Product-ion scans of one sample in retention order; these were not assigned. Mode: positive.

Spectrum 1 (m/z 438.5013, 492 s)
438.5040 (100), 330.0594 (2), 239.1470 (3), 214.1750 (3), 185.1209 (3), 170.0172 (3), 163.9107 (2), 161.1332 (2), 98.9844 (4), 95.0154 (3)

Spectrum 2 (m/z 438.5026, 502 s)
438.5019 (100), 436.9985 (3), 436.2800 (4), 379.2981 (3), 378.7764 (4), 186.2190 (4), 168.1378 (5), 149.1288 (4), 126.0642 (4), 82.9429 (3)

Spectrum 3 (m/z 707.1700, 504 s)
707.1699 (100), 455.2487 (5), 447.1224 (7), 446.1242 (9), 445.1191 (5), 374.0931 (6), 355.0710 (7), 247.2514 (5), 223.0704 (7), 203.0490 (9)

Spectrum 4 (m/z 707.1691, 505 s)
707.1699 (100), 446.1164 (5), 373.0987 (10), 372.1011 (4), 371.1042 (9), 357.0677 (7), 356.0714 (7), 223.0645 (8), 207.0300 (4), 149.0493 (5)

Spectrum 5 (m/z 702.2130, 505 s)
445.1147 (35), 429.0902 (32), 372.1047 (31), 371.0989 (100), 356.0663 (28), 355.0711 (73), 285.0081 (39), 281.0541 (27), 225.0435 (30), 223.0635 (29)

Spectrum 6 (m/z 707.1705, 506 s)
707.1685 (100), 704.6584 (5), 447.1243 (5), 431.0917 (8), 373.0954 (11), 372.1031 (6), 301.0553 (6), 266.0181 (5), 223.0664 (5), 133.0852 (5)

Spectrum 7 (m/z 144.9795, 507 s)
144.9815 (51), 133.9555 (9), 131.9620 (68), 127.0960 (6), 123.9624 (5), 122.0338 (6), 121.9648 (100)

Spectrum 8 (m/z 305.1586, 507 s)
305.1582 (100), 303.1397 (10), 260.9432 (3), 231.1436 (3), 179.0845 (3), 162.9050 (4), 148.9377 (3)

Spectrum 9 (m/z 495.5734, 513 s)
495.5700 (100), 492.5498 (10), 462.1985 (5), 443.9036 (5), 355.1319 (5), 284.8120 (5), 270.3184 (5), 158.9745 (5), 121.1000 (7), 85.0976 (5)

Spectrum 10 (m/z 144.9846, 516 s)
144.9806 (56), 131.9612 (92), 126.0231 (5), 122.9627 (7), 121.9669 (100), 90.9266 (5)

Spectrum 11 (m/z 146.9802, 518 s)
146.9798 (42), 133.9593 (57), 131.9600 (7), 123.9641 (100)

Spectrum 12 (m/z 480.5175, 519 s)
480.5152 (100), 478.4560 (10), 437.0649 (7), 374.3481 (12), 311.1443 (7), 307.2363 (8), 306.2219 (7), 196.8601 (7), 195.0666 (7), 97.0650 (6)

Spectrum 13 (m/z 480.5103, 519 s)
480.5164 (100), 409.0873 (10), 355.0447 (10), 292.8170 (10), 286.2156 (13), 284.2910 (10), 253.1716 (10), 253.0462 (20), 247.1387 (11), 193.0448 (14)

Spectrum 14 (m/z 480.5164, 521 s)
480.5195 (100), 478.4884 (9), 366.1644 (7), 240.2330 (8), 225.0804 (10), 221.1178 (7), 209.0770 (7), 163.1183 (8), 109.1008 (7), 101.0615 (7)

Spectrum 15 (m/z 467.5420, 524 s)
467.5385 (100), 347.2077 (7), 341.1680 (3), 311.2473 (4), 242.3012 (3), 223.0903 (3), 206.0860 (4)

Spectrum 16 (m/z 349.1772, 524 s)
303.1435 (69), 249.1308 (100), 209.0675 (96), 162.1325 (77)

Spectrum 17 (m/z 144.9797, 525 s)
133.9577 (8), 131.9935 (4), 131.9612 (50), 123.9628 (3), 121.9660 (100), 103.9562 (5)

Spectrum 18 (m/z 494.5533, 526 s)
490.1773 (54), 487.8191 (83), 366.1644 (59), 327.1309 (51), 320.2341 (49), 307.1527 (51), 270.3107 (100), 177.1042 (63), 173.0769 (71), 109.1029 (51)

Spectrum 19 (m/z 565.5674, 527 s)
565.5698 (100), 563.5602 (9), 562.5693 (11), 327.3386 (15), 311.3173 (8), 310.3173 (15), 309.3253 (12), 299.3080 (15), 282.2832 (24), 281.2946 (7)

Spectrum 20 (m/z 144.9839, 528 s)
144.9820 (51), 133.9618 (3), 131.9621 (67), 127.0717 (4), 123.9654 (3), 122.9615 (3), 121.9651 (100)

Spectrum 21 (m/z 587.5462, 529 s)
587.5529 (100), 558.0213 (30), 455.9810 (18), 327.1388 (8), 289.9521 (8), 282.2876 (10), 279.8497 (8), 232.9184 (8), 211.0819 (7), 138.0608 (7)

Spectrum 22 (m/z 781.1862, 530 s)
781.1862 (100), 372.1018 (16), 371.1000 (12), 360.0320 (9), 356.0699 (9), 355.0710 (15), 301.0562 (10), 300.0627 (8), 299.0712 (12), 140.9554 (8)

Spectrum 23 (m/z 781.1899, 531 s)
781.1860 (100), 431.0928 (15), 372.1029 (11), 371.0981 (14), 341.0171 (15), 309.2859 (11), 300.0658 (12), 299.0673 (15), 267.0024 (15), 207.0287 (11)

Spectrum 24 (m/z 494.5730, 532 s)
492.5492 (100), 375.1631 (68), 328.1939 (56), 320.2922 (71), 285.0362 (49), 270.3210 (83), 242.2729 (83), 238.1086 (49), 168.0588 (46), 109.0314 (49)

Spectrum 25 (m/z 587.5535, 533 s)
587.5523 (100), 586.0433 (42), 558.0115 (15), 551.3781 (5), 541.3947 (5), 522.9778 (5), 460.9937 (5), 393.9694 (5), 245.9386 (5), 190.9028 (5)

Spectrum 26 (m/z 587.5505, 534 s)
587.5516 (100), 586.0438 (33), 584.9263 (4), 558.0159 (8), 557.9790 (4), 455.9845 (4), 281.2940 (4), 254.9229 (3), 197.0910 (3), 166.0929 (3)

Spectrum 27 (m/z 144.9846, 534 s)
144.9815 (47), 133.9597 (11), 131.9612 (80), 131.9284 (4), 126.9698 (3), 123.9638 (8), 122.9543 (3), 121.9670 (100), 80.9382 (2)

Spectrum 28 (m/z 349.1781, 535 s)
347.1913 (100), 333.1951 (44), 280.0998 (51), 195.1708 (63), 181.0927 (66), 113.1222 (41)

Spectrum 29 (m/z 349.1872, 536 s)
349.1859 (100), 347.1756 (6), 271.2536 (3), 174.0858 (6), 170.0479 (4), 168.9766 (4), 89.0578 (7)

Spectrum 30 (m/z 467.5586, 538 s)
421.3549 (54), 377.1972 (65), 337.1881 (54), 303.0831 (67), 256.2995 (48), 242.2843 (50), 234.1028 (48), 205.0754 (48), 203.0574 (48), 136.0491 (100)

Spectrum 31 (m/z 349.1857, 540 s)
349.1846 (100), 333.1949 (6), 333.1487 (6), 258.1120 (6), 221.9004 (6), 216.1482 (6), 193.0819 (7), 181.0801 (5), 178.8996 (6), 178.0596 (6)

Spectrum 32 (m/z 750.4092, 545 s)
712.3913 (20), 711.3777 (46), 710.3845 (51), 709.3749 (100), 693.3406 (16), 381.2398 (11), 331.1407 (16), 284.8163 (11), 166.1321 (15), 150.0255 (11)

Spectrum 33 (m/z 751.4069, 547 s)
747.5289 (6), 712.3837 (7), 711.3828 (35), 710.3786 (15), 709.3866 (100), 694.3500 (7), 693.3566 (7), 471.1465 (7), 387.2116 (7), 176.7887 (8)

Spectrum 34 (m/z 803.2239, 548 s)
803.2183 (100), 801.5477 (15), 801.3840 (15), 801.2365 (15), 637.2816 (15), 636.9327 (14), 510.3771 (18), 391.9192 (17), 137.1024 (17), 117.0903 (22)

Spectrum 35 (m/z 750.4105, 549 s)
713.4022 (8), 712.3836 (22), 711.3812 (44), 710.3821 (54), 709.3818 (100), 694.3513 (8), 693.3470 (11), 487.1855 (9), 175.1333 (8), 157.1077 (7)

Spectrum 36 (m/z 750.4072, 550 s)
747.5149 (18), 712.3844 (16), 711.3855 (92), 710.3850 (73), 709.3771 (100), 694.3751 (13), 693.3452 (17), 331.1474 (12), 219.0990 (19), 190.9039 (13)

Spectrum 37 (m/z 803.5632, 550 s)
803.5546 (100), 801.9129 (25), 801.6161 (20), 801.5539 (16), 796.2209 (13), 699.9791 (12), 305.8751 (17), 259.8500 (13), 247.8335 (12), 103.0729 (15)

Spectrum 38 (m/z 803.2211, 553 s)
803.2210 (100), 801.3066 (9), 761.7432 (8), 641.4292 (10), 505.3322 (11), 487.3064 (9), 338.7247 (9), 291.2180 (18), 175.1295 (22), 109.0905 (10)

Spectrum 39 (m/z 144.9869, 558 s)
133.9591 (6), 132.9643 (2), 131.9611 (87), 122.0745 (2), 121.9655 (100), 121.8712 (2), 120.9832 (4), 115.9612 (2), 103.9532 (4), 103.0504 (2)

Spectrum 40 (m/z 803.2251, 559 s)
803.2185 (100), 801.5710 (18), 389.2527 (10), 371.2468 (10), 369.9134 (15), 258.1728 (13), 233.1724 (14), 191.1672 (10), 175.1332 (10), 166.1183 (13)

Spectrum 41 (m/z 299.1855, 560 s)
299.1828 (100), 295.0703 (6), 283.1698 (9), 265.1393 (6), 262.1116 (7), 258.1367 (6), 190.0903 (6), 135.1292 (7), 133.0853 (5), 121.0642 (5)

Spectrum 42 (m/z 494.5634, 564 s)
494.5642 (100), 492.5568 (6), 492.2647 (3), 489.8193 (2), 358.8538 (2), 293.1481 (3), 290.9177 (2), 267.1942 (2), 125.0601 (3), 90.9798 (3)

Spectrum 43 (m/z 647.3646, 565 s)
647.3623 (100), 645.5355 (10), 644.3760 (8), 644.0093 (23), 463.0590 (8), 427.2868 (9), 329.0493 (8), 175.0763 (9), 109.0978 (9), 99.0765 (7)

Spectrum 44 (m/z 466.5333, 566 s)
466.5347 (100), 464.5147 (3), 449.8210 (2), 308.1217 (2), 252.9753 (2), 251.1207 (2), 215.2459 (2), 180.1069 (2), 150.1118 (2), 89.0598 (2)

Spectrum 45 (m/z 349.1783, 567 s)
349.1817 (100), 347.1641 (4), 291.1030 (5), 264.1135 (4), 251.1450 (6), 246.1804 (4), 234.1815 (4), 231.0450 (4), 190.9023 (6), 122.0213 (5)

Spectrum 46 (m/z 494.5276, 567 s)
494.5284 (100), 492.8565 (16), 492.5633 (21), 492.3101 (16), 481.1280 (15), 477.8061 (16), 316.7984 (13), 265.1402 (14), 188.9035 (13), 156.9559 (12)

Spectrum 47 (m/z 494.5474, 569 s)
493.0396 (100), 492.5488 (87), 491.8122 (81), 473.7765 (87), 442.7890 (97), 358.8032 (84), 338.1096 (87), 325.8127 (84), 211.0642 (87), 135.9705 (84)

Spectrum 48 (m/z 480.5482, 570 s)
480.5508 (100), 478.2390 (7), 418.3382 (7), 295.1617 (6), 281.1376 (7), 267.2699 (6), 215.0354 (9), 196.0761 (6), 151.1474 (6), 144.0765 (8)

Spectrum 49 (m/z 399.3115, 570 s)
399.3094 (100), 378.9885 (7), 378.0150 (7), 373.0691 (7), 337.1667 (7), 284.1232 (8), 251.1138 (6), 132.0831 (7), 131.9778 (7), 115.9623 (8)

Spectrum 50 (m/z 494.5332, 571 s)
492.1553 (34), 492.0576 (30), 491.4210 (42), 477.3141 (30), 357.2001 (34), 304.8109 (34), 259.1172 (42), 226.0822 (41), 198.2190 (38), 98.9828 (100)

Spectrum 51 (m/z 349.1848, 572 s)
349.1844 (100), 347.1730 (10), 312.2318 (5), 209.0756 (6), 196.0612 (6), 179.1124 (5), 172.9483 (5), 167.0632 (6), 159.0899 (7), 98.9849 (4)

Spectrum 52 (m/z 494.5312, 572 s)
492.4978 (73), 463.8013 (80), 457.3578 (61), 290.7808 (76), 270.2875 (90), 240.0690 (100), 237.1162 (73), 226.0871 (63), 219.1429 (68), 98.9784 (71)

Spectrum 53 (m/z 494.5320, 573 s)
492.5477 (69), 457.3499 (60), 336.8181 (60), 323.1658 (79), 281.1217 (58), 278.8000 (77), 242.2555 (75), 179.0684 (85), 129.9894 (62), 98.9851 (100)

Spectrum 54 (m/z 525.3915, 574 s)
525.3918 (100), 523.6100 (35), 523.2175 (13), 522.6047 (73), 365.1841 (10), 235.1225 (12), 191.8995 (13), 190.9009 (69), 190.1381 (10), 160.0740 (12)

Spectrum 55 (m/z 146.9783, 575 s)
146.9801 (26), 133.9599 (96), 132.9633 (4), 131.9574 (5), 123.9654 (100)

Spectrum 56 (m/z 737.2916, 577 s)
735.4557 (9), 625.3437 (10), 592.3260 (9), 570.3823 (49), 569.3757 (100), 457.2563 (8), 371.2332 (10), 342.1955 (9), 255.1691 (9), 253.1027 (11)

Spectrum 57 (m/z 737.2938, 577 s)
702.1235 (10), 699.4996 (9), 670.4681 (9), 572.8477 (9), 570.3737 (32), 569.3773 (100), 479.9985 (10), 458.2587 (9), 457.2542 (17), 394.9926 (10)

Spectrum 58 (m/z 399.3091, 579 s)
399.3131 (100), 397.2940 (11), 397.1761 (8), 368.9981 (10), 181.0333 (10), 139.0373 (8), 117.9583 (22), 115.9635 (12), 114.0948 (8), 105.9394 (10)

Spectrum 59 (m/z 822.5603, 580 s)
817.5935 (68), 786.7634 (60), 554.8726 (98), 438.2820 (100), 380.2636 (90), 370.2396 (70), 263.2452 (62), 201.0382 (60), 186.1260 (58), 99.0796 (68)

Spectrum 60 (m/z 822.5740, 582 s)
822.5722 (100), 820.9038 (15), 820.5760 (12), 819.5515 (8), 654.8270 (7), 621.4123 (9), 467.3046 (7), 335.3365 (9), 311.2932 (7), 117.0901 (16)

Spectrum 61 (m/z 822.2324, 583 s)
820.5681 (96), 784.0200 (72), 782.0568 (83), 670.9289 (76), 619.4003 (100), 479.9937 (85), 344.9065 (63), 331.2223 (67), 239.1261 (80), 203.0999 (67)

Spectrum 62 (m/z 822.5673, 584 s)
822.5632 (100), 820.9089 (10), 820.5948 (16), 819.3881 (7), 782.2798 (11), 758.5261 (8), 603.4025 (7), 436.2326 (8), 337.8150 (7), 76.9324 (6)

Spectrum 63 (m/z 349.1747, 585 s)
347.2497 (54), 347.1786 (98), 334.2967 (59), 325.0274 (54), 304.2586 (51), 272.0800 (100), 230.9935 (98), 219.0190 (78), 190.1520 (66), 168.0545 (56)

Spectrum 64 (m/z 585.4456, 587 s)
585.4467 (100), 583.2402 (8), 558.0164 (19), 529.3783 (8), 457.2785 (7), 398.8589 (9), 383.1451 (7), 190.9000 (8), 173.0833 (7), 152.0242 (8)

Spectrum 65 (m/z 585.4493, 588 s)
585.4518 (100), 583.2214 (4), 558.0148 (11), 529.3812 (6), 393.9744 (2), 281.3030 (2), 228.9083 (2), 209.0787 (2), 199.1616 (2), 80.9470 (3)

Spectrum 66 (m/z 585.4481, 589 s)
585.4471 (100), 583.3607 (2), 583.2783 (2), 558.0119 (2), 529.3936 (2), 416.7698 (2), 414.9821 (2), 227.9332 (2), 179.0070 (2), 115.0713 (2)

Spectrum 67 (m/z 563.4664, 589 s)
563.4682 (46), 507.4090 (15), 293.1738 (32), 237.1133 (58), 210.1241 (19), 209.1165 (100), 191.1060 (23), 181.1231 (17), 181.0489 (15), 153.0527 (16)

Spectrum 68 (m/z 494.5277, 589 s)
438.9432 (79), 361.8068 (94), 296.0779 (100), 295.1109 (76), 270.2799 (76), 256.2561 (94), 217.0873 (76), 166.0951 (88), 127.1506 (97), 95.0502 (100)

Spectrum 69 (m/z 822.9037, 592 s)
822.9026 (100), 821.2478 (12), 820.9107 (12), 820.5727 (11), 819.4761 (12), 793.5211 (8), 787.4528 (8), 573.6431 (9), 447.2798 (8), 215.1441 (12)

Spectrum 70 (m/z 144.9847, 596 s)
144.9813 (58), 133.9616 (3), 132.9596 (2), 131.9603 (58), 123.9629 (4), 122.9692 (2), 121.9659 (100), 121.9146 (2), 116.9512 (3), 103.9196 (2)

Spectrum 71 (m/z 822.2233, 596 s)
822.2348 (100), 818.5571 (11), 818.0876 (9), 782.5422 (12), 768.0313 (10), 654.9854 (8), 286.8574 (9), 217.1042 (9), 215.1387 (12), 183.0644 (9)

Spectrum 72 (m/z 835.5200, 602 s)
832.5629 (7), 832.2393 (7), 832.1960 (7), 831.9078 (8), 780.8663 (7), 735.4879 (7), 324.8856 (7), 174.0827 (11), 173.0784 (100), 101.0988 (7)

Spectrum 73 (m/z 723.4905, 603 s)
687.4434 (4), 686.4377 (28), 685.4361 (100), 664.4590 (9), 663.4544 (20), 607.3870 (5), 552.3312 (5), 551.3277 (6), 495.2658 (9), 439.2049 (4)

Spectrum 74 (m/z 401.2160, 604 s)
399.3106 (100), 361.6947 (10), 353.6817 (11), 352.6787 (24), 344.6707 (22), 280.0820 (20), 278.0839 (11), 262.0284 (11), 234.0313 (9), 76.9318 (10)

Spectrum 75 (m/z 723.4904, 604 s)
687.4445 (4), 686.4413 (27), 685.4362 (100), 664.4566 (10), 663.4564 (16), 607.3958 (6), 551.3282 (7), 495.2650 (8), 439.2002 (5), 383.1335 (4)

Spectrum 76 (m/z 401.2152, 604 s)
399.3091 (100), 369.0037 (10), 361.1869 (9), 360.2018 (15), 353.6725 (16), 352.9513 (9), 352.6785 (51), 325.6534 (8), 289.9467 (8), 126.9576 (10)

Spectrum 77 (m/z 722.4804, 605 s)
686.4398 (30), 685.4351 (100), 664.4653 (7), 663.4554 (15), 607.3875 (6), 552.3307 (6), 551.3207 (10), 495.2636 (10), 439.1978 (9), 327.0775 (4)

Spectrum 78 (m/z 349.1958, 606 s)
347.1760 (97), 333.2238 (43), 281.1405 (57), 163.8996 (51), 161.0541 (100), 161.0178 (49), 157.0232 (51), 135.0072 (43)

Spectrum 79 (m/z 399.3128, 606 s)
399.3073 (100), 352.6750 (15), 307.9871 (8), 245.0836 (9), 211.0909 (7), 190.9013 (7), 150.9567 (7), 117.9744 (6), 117.9589 (11), 115.9637 (19)

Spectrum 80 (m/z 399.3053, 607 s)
399.3070 (100), 397.2924 (13), 397.2119 (7), 373.9706 (12), 351.9774 (8), 209.9443 (9), 204.9724 (7), 195.9871 (7), 117.9710 (8), 115.9599 (7)

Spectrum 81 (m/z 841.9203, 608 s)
841.9132 (100), 840.3762 (20), 840.0711 (14), 823.5552 (11), 757.5444 (11), 582.3806 (10), 408.7664 (9), 383.2690 (9), 233.1743 (11), 175.1296 (11)

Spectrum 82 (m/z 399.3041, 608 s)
399.3053 (100), 397.2148 (8), 378.0071 (15), 377.9700 (8), 353.1846 (8), 349.0011 (9), 149.9846 (9), 147.9536 (11), 117.9588 (14), 115.8617 (8)

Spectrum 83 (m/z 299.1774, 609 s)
299.1819 (100), 297.2456 (7), 297.1626 (9), 283.1706 (9), 253.1714 (8), 242.0317 (9), 132.9904 (10), 117.9671 (13), 90.9877 (8), 87.0462 (9)

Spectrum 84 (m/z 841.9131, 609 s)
841.9135 (100), 840.3300 (27), 840.2689 (11), 839.9217 (14), 798.0367 (11), 796.7841 (14), 796.5597 (10), 675.0270 (11), 175.1310 (17), 118.0925 (10)

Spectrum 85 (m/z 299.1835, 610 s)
299.1827 (100), 283.1916 (5), 260.1267 (6), 253.1796 (10), 232.9783 (4), 210.8554 (4), 210.1009 (5), 151.9755 (6)

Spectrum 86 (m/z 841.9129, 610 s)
841.9177 (100), 840.3121 (9), 840.2527 (12), 839.8104 (11), 839.0701 (10), 838.6409 (9), 592.8339 (9), 369.2160 (12), 244.1595 (12), 173.0794 (23)

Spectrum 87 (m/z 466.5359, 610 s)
466.5352 (100), 463.3795 (3), 406.9047 (2), 347.2986 (3), 311.1622 (3), 273.1844 (2), 242.2855 (2), 183.2063 (3), 174.9842 (3), 90.9773 (2)

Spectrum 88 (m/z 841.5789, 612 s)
841.5718 (100), 839.2794 (33), 838.4029 (15), 796.8007 (20), 792.9531 (15), 305.8718 (15), 297.7148 (18), 247.8287 (16), 207.0251 (15), 157.1053 (14)

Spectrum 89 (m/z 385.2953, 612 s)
385.2917 (100), 383.3203 (9), 383.2773 (27), 366.0060 (9), 311.1470 (9), 264.0585 (8), 211.0963 (9), 181.0700 (8), 122.0345 (8), 121.0658 (8)

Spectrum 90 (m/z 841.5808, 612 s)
841.5738 (100), 796.8050 (17), 480.3434 (10), 419.1664 (10), 390.2403 (11), 353.2226 (14), 301.0393 (13), 273.1779 (13), 187.0615 (13), 120.0669 (10)

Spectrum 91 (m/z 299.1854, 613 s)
299.1841 (100), 283.1723 (10), 280.9854 (6), 254.1948 (5), 253.1743 (5), 241.0967 (6), 189.9849 (5), 133.0869 (5), 123.0769 (6), 81.0294 (7)

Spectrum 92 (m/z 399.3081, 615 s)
399.3069 (100), 397.1812 (6), 359.0086 (7), 348.9896 (5), 343.2214 (5), 327.9874 (7), 327.1988 (9), 159.9692 (5), 117.9586 (13), 115.9666 (5)

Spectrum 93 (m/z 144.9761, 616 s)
133.9613 (6), 132.9653 (2), 131.9627 (67), 126.9645 (3), 123.9646 (5), 122.9681 (5), 121.9659 (100), 119.9773 (4), 116.9709 (3), 114.9564 (3)

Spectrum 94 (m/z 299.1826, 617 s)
299.1841 (100), 297.2081 (5), 297.1267 (18), 287.8839 (6), 274.9633 (6), 242.1363 (5), 210.0784 (5), 204.9823 (5), 194.1150 (9), 172.0803 (7)

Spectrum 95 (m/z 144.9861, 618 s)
144.9821 (57), 133.9606 (4), 132.9611 (2), 131.9604 (82), 123.9659 (6), 121.9655 (100), 121.8748 (2), 116.9702 (2), 115.9655 (2), 114.9556 (3)

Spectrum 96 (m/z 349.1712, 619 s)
347.1903 (100), 346.9959 (47), 326.9449 (55), 286.0869 (55), 262.9575 (45), 189.0459 (47), 184.8894 (64), 152.9921 (45), 136.9168 (43), 85.0248 (74)

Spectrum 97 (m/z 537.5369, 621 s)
537.5303 (64), 373.0490 (10), 351.1440 (9), 299.3068 (33), 283.2825 (37), 282.2790 (100), 282.2499 (17), 281.2927 (31), 203.0614 (9), 115.9591 (11)

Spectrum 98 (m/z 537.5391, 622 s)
537.5349 (94), 535.4974 (8), 534.4786 (7), 504.3714 (7), 342.1568 (6), 300.3040 (8), 299.3058 (42), 283.2816 (21), 282.2802 (100), 281.2906 (18)

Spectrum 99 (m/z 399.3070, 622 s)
399.3047 (100), 377.9959 (18), 353.9631 (10), 332.9753 (10), 327.1380 (10), 225.9291 (18), 195.1052 (11), 131.9740 (16), 119.9552 (18), 117.9606 (30)

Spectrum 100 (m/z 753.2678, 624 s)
753.2701 (100), 751.3586 (11), 751.2554 (11), 750.5074 (11), 750.0261 (14), 749.9875 (11), 749.5192 (11), 525.3560 (10), 267.0919 (9), 217.1220 (9)

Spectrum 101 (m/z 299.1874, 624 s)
299.1831 (100), 297.1753 (6), 297.1355 (5), 245.2269 (5), 242.9489 (7), 238.9004 (5), 221.1441 (8), 212.1053 (8), 175.0066 (5), 133.9687 (9)

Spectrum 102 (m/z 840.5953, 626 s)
840.5963 (100), 839.0913 (77), 838.0186 (79), 837.3834 (59), 796.5566 (67), 738.4832 (59), 551.7112 (52), 495.2997 (57), 336.9870 (52), 331.8940 (62)

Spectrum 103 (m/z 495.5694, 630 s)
495.5689 (100), 493.2481 (7), 388.8456 (4), 352.8762 (4), 335.1716 (6), 311.1742 (5), 193.0228 (3), 184.9957 (4), 163.0735 (4), 137.0556 (4)

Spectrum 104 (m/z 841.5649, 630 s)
839.9163 (100), 837.5749 (40), 810.7205 (37), 749.9714 (37), 623.0248 (47), 438.7890 (36), 434.0602 (38), 365.7144 (45), 265.0505 (47), 197.1071 (56)

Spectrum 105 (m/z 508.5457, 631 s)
508.5459 (100), 464.9236 (6), 460.0009 (6), 404.9572 (9), 383.1665 (6), 343.0336 (7), 313.1714 (6), 256.2597 (18), 212.0947 (7), 203.0474 (8)

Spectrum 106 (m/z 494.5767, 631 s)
492.5595 (100), 471.7848 (58), 454.5469 (43), 428.9841 (49), 424.2094 (47), 381.2418 (49), 305.1449 (43), 279.1220 (49), 251.7901 (62), 235.0941 (58)

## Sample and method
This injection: blank injection
